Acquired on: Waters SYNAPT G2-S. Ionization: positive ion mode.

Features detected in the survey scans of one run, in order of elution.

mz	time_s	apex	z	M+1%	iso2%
178.004	661	5.6e2	-	-	-
409.060	661	5.6e2	-	-	-
198.917	661	5.5e2	-	-	-
252.123	661	5.2e2	-	-	-
343.989	661	5.1e2	-	-	-
600.462	661	4.8e2	-	-	-
163.988	661	4.4e2	-	-	-
176.128	661	4.4e2	-	-	-
189.123	664	4.0e2	-	-	-
265.034	669	5.7e2	-	-	-
349.071	669	5.1e2	-	-	-
241.238	669	4.7e2	-	-	-
400.212	669	4.2e2	-	-	-
194.129	669	4.0e2	-	-	-
424.361	669	3.8e2	-	-	-
357.210	673	6.9e2	-	-	-
136.062	673	5.0e2	-	-	-
210.184	677	6.3e2	-	-	-
328.208	677	5.6e2	-	-	-
223.064	677	5.2e2	-	-	-
367.062	677	5.0e2	-	-	-
264.195	677	4.7e2	-	-	-
402.238	677	4.3e2	-	-	-
140.948	677	2.9e2	-	-	-
400.217	681	5.9e2	-	-	-
520.330	681	4.0e2	-	-	-
222.148	681	3.9e2	-	-	-
283.262	681	3.3e2	-	-	-
506.312	686	5.2e2	-	-	-
154.123	686	4.6e2	-	-	-
442.226	686	4.5e2	-	-	-
200.139	686	3.9e2	-	-	-
343.298	689	5.3e2	-	-	-
445.258	689	5.3e2	-	-	-
368.422	689	5.2e2	-	-	-
376.099	689	5.0e2	-	-	-
254.138	689	4.9e2	-	-	-
224.095	693	4.7e2	-	-	-
223.009	693	4.7e2	-	-	-
163.988	693	4.3e2	-	-	-
308.049	693	3.9e2	-	-	-
188.003	693	3.6e2	-	-	-
196.132	698	6.2e2	-	-	-
838.230	698	5.5e2	-	-	-
446.136	698	4.7e2	-	-	-
251.048	698	4.6e2	-	-	-
309.190	698	4.5e2	-	-	-
253.189	698	3.8e2	-	-	-
175.146	698	3.1e2	-	-	-
283.174	701	6.8e2	-	-	-
327.077	701	6.0e2	-	-	-
261.131	701	5.7e2	-	-	-
112.896	701	5.1e2	-	-	-
182.996	701	4.3e2	-	-	-
237.911	701	3.7e2	-	-	-
564.355	701	3.4e2	-	-	-
377.096	701	2.8e2	-	-	-
206.139	706	6.5e2	-	-	-
204.113	706	6.0e2	-	-	-
293.169	706	4.9e2	-	-	-
237.232	706	4.1e2	-	-	-
489.052	706	3.6e2	-	-	-
281.186	709	4.7e2	-	-	-
177.128	709	4.5e2	-	-	-
225.160	709	4.4e2	-	-	-
427.386	709	4.0e2	-	-	-
239.148	714	6.5e2	-	-	-
252.939	714	6.0e2	-	-	-
196.884	714	6.0e2	-	-	-
343.991	714	4.5e2	-	-	-
331.203	714	4.4e2	-	-	-
240.001	714	3.7e2	-	-	-
124.112	714	3.1e2	-	-	-
445.263	718	6.7e2	-	-	-
195.185	718	5.2e2	-	-	-
415.252	718	5.1e2	-	-	-
752.224	718	3.9e2	-	-	-
418.041	721	6.1e2	-	-	-
400.034	721	5.6e2	-	-	-
178.123	721	3.8e2	-	-	-
409.062	721	3.4e2	-	-	-
280.189	726	6.9e2	-	-	-
283.010	726	6.7e2	-	-	-
764.208	726	5.4e2	-	-	-
326.195	726	4.7e2	-	-	-
399.251	730	5.4e2	-	-	-
135.081	730	4.5e2	-	-	-
384.219	730	4.0e2	-	-	-
208.133	730	4.0e2	-	-	-
521.092	730	3.6e2	-	-	-
515.538	730	3.4e2	-	-	-
305.186	730	2.9e2	-	-	-
538.160	734	6.3e2	-	-	-
206.129	734	4.9e2	-	-	-
121.101	734	4.7e2	-	-	-
222.170	734	4.7e2	-	-	-
367.014	734	3.7e2	-	-	-
343.013	738	6.2e2	-	-	-
309.177	738	6.0e2	-	-	-
322.676	738	4.6e2	-	-	-
228.103	738	4.3e2	-	-	-
191.019	738	3.7e2	-	-	-
166.086	738	3.6e2	-	-	-
329.106	738	3.6e2	-	-	-
723.508	738	3.4e2	-	-	-
556.438	743	5.3e2	-	-	-
224.164	743	4.4e2	-	-	-
153.139	743	3.4e2	-	-	-
157.043	746	4.8e2	-	-	-
689.200	746	4.6e2	-	-	-
242.285	746	4.2e2	-	-	-
248.162	746	4.2e2	-	-	-
212.851	746	3.7e2	-	-	-
427.387	750	6.1e2	-	-	-
614.175	750	4.8e2	-	-	-
287.165	750	3.6e2	-	-	-
147.115	750	3.1e2	-	-	-
237.160	754	6.7e2	-	-	-
693.173	754	6.7e2	-	-	-
348.155	754	5.9e2	-	-	-
153.091	754	5.4e2	-	-	-
257.955	754	3.9e2	-	-	-
355.285	754	3.2e2	-	-	-
399.248	758	5.3e2	-	-	-
430.158	758	5.1e2	-	-	-
252.124	758	4.8e2	-	-	-
331.189	758	4.4e2	-	-	-
477.010	758	3.6e2	-	-	-
158.096	758	3.6e2	-	-	-
308.047	758	3.4e2	-	-	-
462.288	763	5.0e2	-	-	-
250.179	763	4.4e2	-	-	-
385.059	763	4.3e2	-	-	-
256.263	763	4.2e2	-	-	-
125.060	763	4.2e2	-	-	-
452.975	763	3.6e2	-	-	-
139.123	763	3.1e2	-	-	-
285.001	766	5.9e2	-	-	-
415.252	766	4.3e2	-	-	-
537.066	766	3.7e2	-	-	-
152.967	766	3.5e2	-	-	-
170.129	771	6.5e2	-	-	-
328.209	771	6.2e2	-	-	-
292.189	771	4.8e2	-	-	-
353.205	775	5.2e2	-	-	-
306.306	775	4.4e2	-	-	-
838.232	778	6.2e2	-	-	-
311.202	778	4.8e2	-	-	-
182.118	778	4.4e2	-	-	-
141.967	778	3.9e2	-	-	-
479.047	783	6.6e2	-	-	-
371.098	783	6.0e2	-	-	-
118.065	783	5.0e2	-	-	-
154.123	783	4.2e2	-	-	-
268.978	783	3.9e2	-	-	-
305.183	783	3.7e2	-	-	-
156.978	783	3.5e2	-	-	-
188.988	786	5.6e2	-	-	-
212.164	786	5.5e2	-	-	-
224.094	786	4.2e2	-	-	-
170.137	786	4.1e2	-	-	-
403.071	791	6.9e2	-	-	-
182.987	791	6.7e2	-	-	-
196.877	791	6.5e2	-	-	-
139.951	791	5.4e2	-	-	-
381.023	791	4.2e2	-	-	-
250.191	791	3.7e2	-	-	-
309.187	795	6.1e2	-	-	-
800.247	795	5.2e2	-	-	-
188.003	795	3.9e2	-	-	-
590.295	795	3.7e2	-	-	-
228.233	795	3.3e2	-	-	-
325.209	799	5.8e2	-	-	-
151.114	799	4.2e2	-	-	-
275.160	799	4.0e2	-	-	-
166.086	799	3.0e2	-	-	-
363.307	803	5.4e2	-	-	-
252.161	803	5.1e2	-	-	-
179.035	803	3.7e2	-	-	-
225.195	803	3.5e2	-	-	-
176.128	803	3.2e2	-	-	-
178.003	807	6.5e2	-	-	-
231.066	807	6.5e2	-	-	-
121.101	807	6.5e2	-	-	-
250.941	807	6.4e2	-	-	-
236.149	807	5.4e2	-	-	-
801.245	807	5.3e2	-	-	-
172.974	807	5.1e2	-	-	-
208.133	807	4.6e2	-	-	-
477.011	807	4.4e2	-	-	-
171.977	811	7.1e2	-	-	-
384.061	811	6.9e2	-	-	-
162.008	811	6.8e2	-	-	-
122.957	811	6.7e2	-	-	-
495.022	811	6.1e2	-	-	-
180.102	811	5.1e2	-	-	-
828.252	811	4.9e2	-	-	-
407.334	811	4.9e2	-	-	-
196.884	811	4.6e2	-	-	-
224.164	811	4.4e2	-	-	-
180.013	811	3.7e2	-	-	-
361.023	815	6.5e2	-	-	-
125.060	815	5.0e2	-	-	-
107.086	815	3.1e2	-	-	-
600.464	815	3.1e2	-	-	-
292.189	820	5.4e2	-	-	-
236.927	820	4.4e2	-	-	-
247.062	820	4.4e2	-	-	-
223.008	820	4.1e2	-	-	-
457.269	823	6.9e2	-	-	-
828.095	823	5.3e2	-	-	-
800.873	823	5.0e2	-	-	-
477.304	823	4.6e2	-	-	-
231.250	823	4.5e2	-	-	-
210.153	823	4.4e2	-	-	-
265.074	823	4.2e2	-	-	-
306.306	828	6.7e2	-	-	-
413.263	828	6.2e2	-	-	-
198.917	828	5.0e2	-	-	-
275.074	828	3.3e2	-	-	-
157.043	831	5.2e2	-	-	-
109.102	831	3.9e2	-	-	-
614.176	835	4.6e2	-	-	-
284.047	835	4.5e2	-	-	-
663.460	840	6.1e2	-	-	-
240.003	840	5.1e2	-	-	-
182.995	840	5.0e2	-	-	-
121.101	840	2.8e2	-	-	-
176.875	843	4.8e2	-	-	-
252.160	848	6.3e2	-	-	-
331.191	848	6.2e2	-	-	-
158.095	848	6.0e2	-	-	-
129.102	848	4.7e2	-	-	-
292.190	848	3.9e2	-	-	-
163.988	852	6.5e2	-	-	-
446.134	852	6.2e2	-	-	-
253.142	852	5.6e2	-	-	-
363.308	852	4.7e2	-	-	-
590.297	852	4.6e2	-	-	-
409.059	852	3.3e2	-	-	-
800.800	856	6.1e2	-	-	-
779.599	856	5.9e2	-	-	-
119.088	860	6.0e2	-	-	-
317.174	860	5.9e2	-	-	-
281.009	860	4.7e2	-	-	-
323.192	863	5.1e2	-	-	-
546.270	868	4.4e2	-	-	-
195.119	868	4.4e2	-	-	-
139.123	868	3.9e2	-	-	-
257.955	868	3.5e2	-	-	-
252.171	872	6.7e2	-	-	-
224.165	872	5.6e2	-	-	-
495.021	872	4.8e2	-	-	-
430.160	872	4.4e2	-	-	-
122.081	880	5.5e2	-	-	-
153.091	880	5.1e2	-	-	-
199.973	880	4.4e2	-	-	-
385.060	880	4.1e2	-	-	-
251.042	880	4.0e2	-	-	-
506.314	885	6.0e2	-	-	-
328.208	885	5.4e2	-	-	-
164.091	885	4.7e2	-	-	-
177.127	885	4.3e2	-	-	-
321.911	888	4.2e2	-	-	-
176.129	888	3.9e2	-	-	-
170.129	888	3.5e2	-	-	-
252.160	892	6.0e2	-	-	-
358.305	892	5.9e2	-	-	-
182.988	892	4.7e2	-	-	-
309.183	892	4.5e2	-	-	-
178.950	892	4.5e2	-	-	-
432.282	892	4.2e2	-	-	-
188.002	892	3.9e2	-	-	-
184.170	892	3.7e2	-	-	-
258.916	897	6.7e2	-	-	-
779.781	897	6.2e2	-	-	-
198.918	897	5.8e2	-	-	-
313.184	897	4.6e2	-	-	-
181.999	900	7.1e2	-	-	-
240.001	900	6.7e2	-	-	-
195.123	900	6.6e2	-	-	-
212.987	900	5.5e2	-	-	-
327.196	905	6.8e2	-	-	-
284.045	905	4.5e2	-	-	-
427.386	905	4.1e2	-	-	-
158.096	905	4.1e2	-	-	-
332.952	909	6.6e2	-	-	-
253.145	909	5.5e2	-	-	-
357.212	909	4.4e2	-	-	-
407.332	909	3.8e2	-	-	-
361.022	913	6.7e2	-	-	-
220.170	917	4.5e2	-	-	-
710.204	920	6.1e2	-	-	-
479.047	920	5.4e2	-	-	-
399.249	920	5.3e2	-	-	-
229.052	920	4.6e2	-	-	-
265.074	925	5.4e2	-	-	-
306.304	929	4.6e2	-	-	-
774.596	929	4.2e2	-	-	-
254.137	929	3.3e2	-	-	-
200.127	933	4.0e2	-	-	-
766.693	937	6.5e2	-	-	-
441.295	942	6.3e2	-	-	-
192.980	942	6.2e2	-	-	-
401.235	942	4.6e2	-	-	-
811.615	942	4.2e2	-	-	-
285.334	942	4.1e2	-	-	-
788.683	945	6.2e2	-	-	-
122.980	945	6.0e2	-	-	-
283.030	945	5.7e2	-	-	-
283.818	945	5.2e2	-	-	-
445.081	945	4.2e2	-	-	-
179.035	949	5.8e2	-	-	-
490.054	949	5.3e2	-	-	-
191.055	954	4.6e2	-	-	-
348.156	954	4.3e2	-	-	-
210.991	957	6.0e2	-	-	-
735.519	962	3.5e2	-	-	-
429.243	966	6.4e2	-	-	-
563.497	966	5.7e2	-	-	-
786.588	966	5.3e2	-	-	-
324.845	966	5.2e2	-	-	-
416.977	966	4.5e2	-	-	-
175.133	970	6.3e2	-	-	-
341.870	970	6.2e2	-	-	-
125.060	970	4.6e2	-	-	-
759.651	970	4.5e2	-	-	-
162.009	974	5.5e2	-	-	-
521.134	974	4.8e2	-	-	-
579.532	978	6.7e2	-	-	-
241.235	978	5.9e2	-	-	-
137.096	978	4.9e2	-	-	-
270.976	978	4.2e2	-	-	-
236.164	982	6.0e2	-	-	-
549.489	982	5.9e2	-	-	-
222.085	982	5.7e2	-	-	-
764.528	982	5.6e2	-	-	-
225.006	982	5.4e2	-	-	-
584.470	982	5.4e2	-	-	-
149.096	982	4.3e2	-	-	-
809.743	982	4.2e2	-	-	-
694.178	982	3.7e2	-	-	-
445.117	986	5.5e2	-	-	-
261.195	986	5.5e2	-	-	-
254.140	986	4.9e2	-	-	-
776.228	986	4.4e2	-	-	-
248.059	991	7.2e2	-	-	-
223.027	991	6.6e2	-	-	-
267.968	991	6.2e2	-	-	-
468.388	991	6.1e2	-	-	-
839.233	991	5.8e2	-	-	-
228.102	994	6.9e2	-	-	-
223.216	994	5.9e2	-	-	-
253.193	994	4.7e2	-	-	-
839.636	994	4.5e2	-	-	-
816.637	994	4.4e2	-	-	-
688.517	994	4.3e2	-	-	-
696.647	999	7.2e2	-	-	-
211.181	999	5.4e2	-	-	-
147.066	999	4.7e2	-	-	-
264.195	999	4.6e2	-	-	-
253.141	999	4.5e2	-	-	-
452.390	999	4.1e2	-	-	-
326.983	999	4.0e2	-	-	-
373.061	1003	6.7e2	-	-	-
607.388	1003	5.9e2	-	-	-
401.234	1003	5.5e2	-	-	-
665.454	1003	4.8e2	-	-	-
833.725	1003	4.5e2	-	-	-
226.216	1003	4.4e2	-	-	-
431.088	1006	6.5e2	-	-	-
281.013	1006	5.0e2	-	-	-
200.128	1011	6.7e2	-	-	-
766.683	1011	5.7e2	-	-	-
427.386	1011	5.4e2	-	-	-
282.206	1011	5.1e2	-	-	-
789.635	1011	4.4e2	-	-	-
359.009	1015	7.2e2	-	-	-
207.121	1015	5.5e2	-	-	-
831.692	1015	5.0e2	-	-	-
614.482	1015	4.5e2	-	-	-
702.209	1015	4.1e2	-	-	-
760.456	1015	3.2e2	-	-	-
658.510	1019	6.0e2	-	-	-
520.331	1019	5.8e2	-	-	-
490.052	1019	4.1e2	-	-	-
628.494	1019	3.8e2	-	-	-
262.179	1023	7.0e2	-	-	-
415.249	1023	6.9e2	-	-	-
118.065	1023	6.8e2	-	-	-
254.975	1023	6.3e2	-	-	-
162.092	1023	6.0e2	-	-	-
135.080	1023	5.8e2	-	-	-
236.199	1023	5.4e2	-	-	-
209.029	1023	4.2e2	-	-	-
526.430	1023	4.0e2	-	-	-
804.647	1023	3.8e2	-	-	-
173.078	1028	6.2e2	-	-	-
313.320	1028	5.9e2	-	-	-
783.722	1028	5.9e2	-	-	-
